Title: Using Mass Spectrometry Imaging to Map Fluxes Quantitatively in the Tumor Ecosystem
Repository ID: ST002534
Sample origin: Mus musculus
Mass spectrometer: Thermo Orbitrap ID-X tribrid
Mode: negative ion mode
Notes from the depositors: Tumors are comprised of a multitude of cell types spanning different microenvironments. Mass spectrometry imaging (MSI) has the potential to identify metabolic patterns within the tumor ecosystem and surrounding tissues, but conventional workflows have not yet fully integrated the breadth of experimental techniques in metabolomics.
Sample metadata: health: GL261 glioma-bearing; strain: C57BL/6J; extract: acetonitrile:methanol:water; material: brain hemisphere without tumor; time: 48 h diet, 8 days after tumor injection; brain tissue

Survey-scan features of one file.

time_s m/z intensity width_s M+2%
672 117.019 1.9e3 18 -
672 147.030 1.7e3 23 -
674 92.034 2.7e4 21 -
674 570.848 6.0e3 88 -
674 99.020 4.4e3 170 -
674 85.029 3.9e3 16 -
674 148.040 3.5e3 71 -
674 96.009 2.9e3 20 -
674 80.965 2.8e3 12 -
674 374.866 2.7e3 25 -
674 124.040 2.3e3 23 -
674 564.841 1.7e3 39 -
674 74.994 1.7e3 23 -
676 93.019 5.3e3 12 -
676 116.959 1.9e3 20 -
676 179.056 1.8e3 12 -
676 127.015 1.6e3 47 -
678 372.902 3.2e4 232 -
678 158.950 5.0e3 33 -
678 134.047 4.5e3 21 -
678 178.051 4.1e3 159 -
678 91.040 3.8e3 66 -
678 394.872 3.6e3 59 -
678 121.041 3.6e3 18 -
678 216.934 3.2e3 172 -
678 74.025 3.2e3 18 -
678 666.857 2.7e3 20 -
678 726.795 2.6e3 25 -
678 388.868 2.0e3 125 -
678 106.965 1.8e3 16 -
678 702.848 1.7e3 37 -
678 174.949 1.7e3 14 -
678 171.139 1.6e3 37 -
680 90.971 5.1e3 35 -
680 608.883 4.2e3 80 -
680 75.009 3.7e3 29 -
680 129.056 2.2e3 96 -
680 127.897 1.8e3 27 -
682 75.962 5.2e3 21 -
682 80.965 3.1e3 47 -
682 97.041 1.9e3 23 -
682 87.045 1.6e3 37 -
684 142.051 2.6e3 20 -
684 93.009 2.2e3 23 -
684 74.994 2.2e3 10 -
684 317.860 1.7e3 18 -
686 89.024 1.3e4 8 -
686 173.104 5.0e3 8 -
686 272.883 4.1e3 14 -
686 351.311 2.2e3 20 -
686 114.936 2.2e3 41 -
686 111.009 1.7e3 10 -
688 75.009 3.6e3 16 -
688 746.815 2.4e3 59 -
688 77.970 2.2e3 39 -
688 82.030 2.0e3 29 -
688 131.082 1.7e3 14 -
690 76.969 7.7e3 20 -
690 94.993 2.2e3 6 -
690 116.072 1.9e3 20 -
692 234.920 6.7e3 21 -
692 96.009 2.1e3 14 -
694 92.025 4.0e3 88 -
694 94.001 1.8e3 68 -
696 134.047 4.7e3 18 -
696 87.003 2.4e3 20 -
696 124.040 2.2e3 14 -
696 114.056 1.6e3 45 -
698 93.019 5.6e3 31 -
698 91.031 2.5e3 20 -
698 127.897 2.1e3 20 -
698 179.056 1.8e3 8 -
698 77.970 1.8e3 12 -
700 75.962 4.9e3 51 -
700 125.900 4.2e3 16 -
700 102.056 3.6e3 65 -
700 594.794 3.0e3 73 -
700 218.921 2.1e3 57 -
700 472.858 1.9e3 14 -
700 116.959 1.8e3 25 -
700 113.036 1.7e3 31 -
700 171.139 1.6e3 63 -
702 175.960 8.1e3 68 -
702 83.025 6.3e3 23 -
702 87.009 5.0e3 18 -
702 90.971 4.8e3 39 -
702 172.958 3.1e3 41 -
702 200.953 2.9e3 20 -
702 760.903 2.7e3 43 -
702 196.926 1.7e3 18 -
702 74.994 1.7e3 43 -
704 103.038 6.7e3 8 -
704 98.025 4.0e3 29 -
706 234.920 7.8e3 20 -
706 461.867 2.4e3 29 -
706 100.040 1.9e3 59 -
708 176.961 8.9e3 90 -
708 87.009 5.8e3 10 -
708 107.934 5.6e3 16 -
708 121.041 4.1e3 31 -
708 96.009 2.6e3 23 -
708 760.904 2.0e3 10 -
708 115.040 1.9e3 70 -
710 100.986 7.6e3 33 -
710 179.056 2.1e3 16 -
712 99.926 7.8e3 8 -
712 157.123 5.5e3 20 -
712 125.900 4.9e3 12 -
712 172.958 3.8e3 45 -
712 116.035 2.4e3 16 -
712 166.957 1.8e3 59 -
714 130.087 3.3e3 53 -
715 77.970 1.9e3 20 -
717 252.934 1.9e4 203 -
717 95.980 7.6e3 10 -
717 144.975 4.7e3 59 -
717 584.938 2.3e3 66 -
717 114.936 2.1e3 37 -
717 592.830 2.0e3 82 -
719 112.986 1.6e4 135 -
719 330.911 1.1e4 178 -
719 414.859 7.7e3 186 -
719 133.014 7.0e3 8 -
719 293.176 6.7e3 170 -
719 107.934 5.7e3 22 -
719 90.028 5.3e3 55 -
719 134.047 4.9e3 65 -
719 235.923 4.3e3 209 -
719 724.830 3.5e3 27 -
719 148.040 3.4e3 53 -
719 594.793 3.0e3 27 -
719 235.954 2.8e3 43 -
719 200.953 2.5e3 16 -
719 96.960 2.5e3 16 -
719 124.040 2.0e3 27 -
719 129.019 1.8e3 67 -
721 92.034 2.6e4 35 -
721 88.040 6.5e3 20 -
721 125.900 6.5e3 10 -
721 87.009 5.4e3 10 -
721 98.025 4.5e3 10 -
721 74.025 2.6e3 61 -
721 746.810 2.2e3 49 -
721 111.009 1.7e3 27 -
721 254.930 1.6e3 24 -
723 75.009 3.4e3 18 -
723 87.045 1.9e3 29 -
725 234.920 8.3e3 41 -
725 133.014 7.9e3 59 -
725 93.000 6.7e3 49 -
727 95.980 7.8e3 27 -
727 121.041 3.3e3 8 -
727 91.031 2.7e3 10 -
727 96.009 2.0e3 10 -
727 86.025 1.7e3 98 -
729 100.986 6.8e3 14 -
729 125.900 5.7e3 8 -
729 157.123 5.2e3 31 -
729 93.009 2.5e3 39 -
729 127.897 2.3e3 27 -
729 571.831 1.9e3 35 -
729 194.869 1.7e3 104 -
729 116.072 1.7e3 23 -
731 93.019 5.5e3 25 -
731 173.494 5.0e3 14 -
731 87.003 2.4e3 29 -
733 350.914 5.5e3 12 -
733 215.937 2.5e3 63 -
733 179.056 2.1e3 22 -
735 90.971 5.0e3 18 -
735 724.833 2.6e3 25 -
735 403.832 1.6e3 16 -
737 99.926 8.1e3 8 -
737 274.916 3.6e3 166 -
737 760.904 2.0e3 39 -
739 92.034 2.4e4 22 -
739 83.025 7.3e3 33 -
739 87.009 5.8e3 33 -
739 107.934 5.4e3 10 -
739 127.897 2.3e3 16 -
739 116.959 2.2e3 33 -
739 74.994 2.1e3 61 -
741 91.031 2.9e3 23 -
743 117.929 4.7e3 10 -
743 195.906 3.1e3 20 -
745 230.914 3.7e3 246 -
745 584.939 1.8e3 20 -
747 166.054 7.3e3 100 -
747 125.900 6.4e3 27 -
747 350.914 6.0e3 20 -
747 130.087 3.3e3 140 -
747 114.936 2.4e3 27 -
747 117.019 2.3e3 43 -
747 568.840 1.7e3 12 -
747 410.859 1.6e3 47 -
749 176.961 8.2e3 20 -
749 173.495 5.3e3 65 -
749 125.899 4.2e3 27 -
749 549.850 2.7e3 14 -
749 200.953 2.5e3 51 -
749 746.815 1.8e3 18 -
751 92.025 4.2e3 39 -
751 75.962 4.1e3 18 -
753 92.034 2.1e4 12 -
753 90.971 5.3e3 14 -
753 138.935 5.0e3 94 -
753 75.009 4.0e3 25 -
753 121.029 3.3e3 98 -
753 162.982 2.8e3 96 -
753 127.897 2.1e3 8 -
753 94.979 1.8e3 39 -
753 102.020 1.7e3 53 -
755 82.030 2.0e3 67 -
759 95.980 6.7e3 18 -
759 144.975 4.4e3 14 -
759 75.962 3.7e3 8 -
759 96.009 2.4e3 59 -
760 116.928 1.5e4 8 -
760 194.906 8.0e3 8 -
760 90.971 5.7e3 10 -
760 80.965 3.0e3 41 -
762 88.040 6.9e3 21 -
762 154.947 2.4e3 12 -
764 94.993 6.4e3 35 -
764 93.019 5.9e3 37 -
764 125.899 5.3e3 27 -
764 105.044 1.9e3 78 -
766 112.986 1.4e4 49 -
766 176.961 7.3e3 10 -
766 374.879 7.1e3 88 -
766 124.040 3.1e3 51 -
766 560.839 2.2e3 27 -
766 202.079 1.9e3 153 -
766 410.850 1.6e3 35 -
768 148.040 2.6e3 20 -
770 312.913 2.0e3 70 -
772 234.936 1.5e4 82 -
772 83.025 7.2e3 16 -
772 88.040 6.7e3 14 -
772 178.051 4.0e3 75 -
772 594.794 2.4e3 37 -
774 166.957 5.5e3 18 -
774 98.025 4.9e3 31 -
774 75.962 3.9e3 12 -
774 93.035 1.6e3 68 -
776 91.021 2.4e4 10 -
776 100.986 2.3e4 10 -
776 191.020 8.5e3 8 -
776 570.848 7.2e3 20 -
776 87.009 6.1e3 18 -
776 90.028 4.8e3 33 -
776 157.949 4.8e3 8 -
776 127.897 2.5e3 31 -
776 215.937 2.4e3 16 -
776 396.860 2.3e3 41 -
776 416.854 1.7e3 18 -
776 571.831 1.6e3 18 -
778 216.925 2.0e4 94 -
778 394.885 1.8e4 22 -
778 592.830 4.5e3 18 -
778 237.125 4.2e3 88 -
778 436.841 3.9e3 22 -
778 91.040 3.6e3 45 -
778 278.888 3.4e3 16 -
778 614.812 3.1e3 12 -
778 117.019 2.7e3 106 -
778 494.844 2.6e3 18 -
778 94.001 1.9e3 57 -
778 276.911 1.7e3 25 -
780 416.867 1.2e4 14 -
780 162.960 8.9e3 8 -
780 438.849 7.0e3 10 -
780 122.967 7.0e3 10 -
780 134.047 4.9e3 33 -
780 636.794 2.9e3 14 -
780 318.880 2.3e3 10 -
780 154.947 2.1e3 20 -
780 516.826 1.9e3 10 -
780 254.929 1.8e3 23 -
782 188.939 2.0e4 8 -
782 236.931 1.5e4 35 -
782 89.024 1.2e4 31 -
782 298.906 1.1e4 25 -
782 92.022 9.1e3 178 -
782 184.968 7.6e3 8 -
782 460.831 5.2e3 10 -
782 85.030 4.1e3 39 -
782 256.960 2.5e3 21 -
782 116.035 2.4e3 78 -
782 142.051 2.0e3 96 -
782 258.909 2.0e3 25 -
782 130.051 1.7e3 39 -
784 100.984 1.3e4 8 -
784 324.885 1.1e4 27 -
784 364.877 1.0e4 25 -
784 430.849 8.9e3 19 -
784 164.978 7.8e3 10 -
784 88.040 6.4e3 19 -
784 99.006 6.1e3 8 -
784 346.866 6.1e3 6 -
784 399.848 4.2e3 12 -
784 121.041 3.9e3 102 -
784 90.028 3.8e3 39 -
784 302.903 3.6e3 27 -
784 75.009 3.4e3 68 -
784 335.876 3.4e3 10 -
784 388.858 3.0e3 16 -
784 74.025 2.8e3 39 -
784 111.020 2.4e3 23 -
784 558.792 2.3e3 21 -
784 113.036 1.7e3 88 -
784 198.943 1.7e3 39 -
786 84.991 8.0e3 8 -
786 150.962 5.1e3 10 -
786 99.926 5.0e3 14 -
786 505.814 1.9e3 10 -
786 117.929 1.8e3 18 -
788 228.927 7.8e3 15 -
788 96.988 7.6e3 10 -
788 426.849 7.3e3 19 -
788 393.864 7.0e3 23 -
788 373.867 6.9e3 23 -
788 280.921 6.8e3 35 -
788 479.831 5.0e3 19 -
788 340.881 4.9e3 23 -
788 470.842 4.8e3 16 -
788 446.845 4.5e3 19 -
788 452.831 3.1e3 10 -
788 484.850 3.0e3 21 -
788 468.840 2.8e3 10 -
788 472.828 2.2e3 8 -
788 419.846 2.2e3 12 -
788 206.950 2.0e3 25 -
788 642.773 1.9e3 15 -
788 525.810 1.7e3 15 -
790 184.968 2.7e4 25 -
790 87.009 5.0e3 14 -
790 521.821 4.3e3 19 -
790 278.942 3.5e3 33 -
790 146.966 2.7e3 25 -
790 101.989 2.3e3 12 -
790 585.792 2.0e3 14 -
790 638.775 1.8e3 19 -
790 101.981 1.6e3 14 -
792 188.936 1.9e4 10 -
792 140.978 7.8e3 12 -
792 356.904 2.2e3 16 -
792 168.973 2.1e3 10 -
792 178.928 1.6e3 47 -
794 347.886 2.7e4 17 -
794 228.928 2.2e4 8 -
794 272.922 1.6e4 19 -
794 190.955 1.1e4 8 -
794 182.989 4.7e3 27 -
794 320.886 4.4e3 27 -
794 546.823 4.0e3 19 -
794 314.900 3.7e3 15 -
794 181.009 3.5e3 15 -
794 376.907 3.4e3 19 -
794 416.898 2.8e3 17 -
794 470.844 2.6e3 12 -
794 171.960 2.6e3 15 -
794 718.764 2.5e3 17 -
794 401.370 2.4e3 12 -
794 268.919 2.1e3 14 -
794 362.891 2.0e3 17 -
794 585.798 1.9e3 12 -
794 368.384 1.8e3 15 -
794 453.851 1.6e3 14 -
794 402.884 1.6e3 14 -
796 96.988 2.3e4 15 -
796 367.882 2.2e4 17 -
796 440.860 1.9e4 14 -
796 204.971 1.6e4 17 -
796 218.921 1.2e4 27 -
796 202.953 1.2e4 15 -
796 506.832 1.1e4 17 -
796 612.799 1.0e4 12 -
796 270.943 8.6e3 15 -
796 256.927 7.0e3 15 -
796 163.994 6.8e3 17 -
796 824.730 5.4e3 17 -
796 310.935 5.2e3 17 -
796 138.999 5.2e3 17 -
796 203.987 5.0e3 15 -
796 256.918 4.9e3 39 -
796 142.996 4.2e3 23 -
796 189.943 4.0e3 17 -
796 296.919 4.0e3 15 -
796 269.959 3.9e3 15 -
796 145.979 3.7e3 23 -
796 665.782 3.1e3 12 -
796 559.816 3.0e3 8 -
796 190.944 2.8e3 15 -
796 242.944 2.4e3 33 -
796 146.980 2.4e3 25 -
796 244.963 2.3e3 14 -
796 280.895 2.1e3 12 -
796 124.983 2.0e3 15 -
796 250.940 1.9e3 17 -
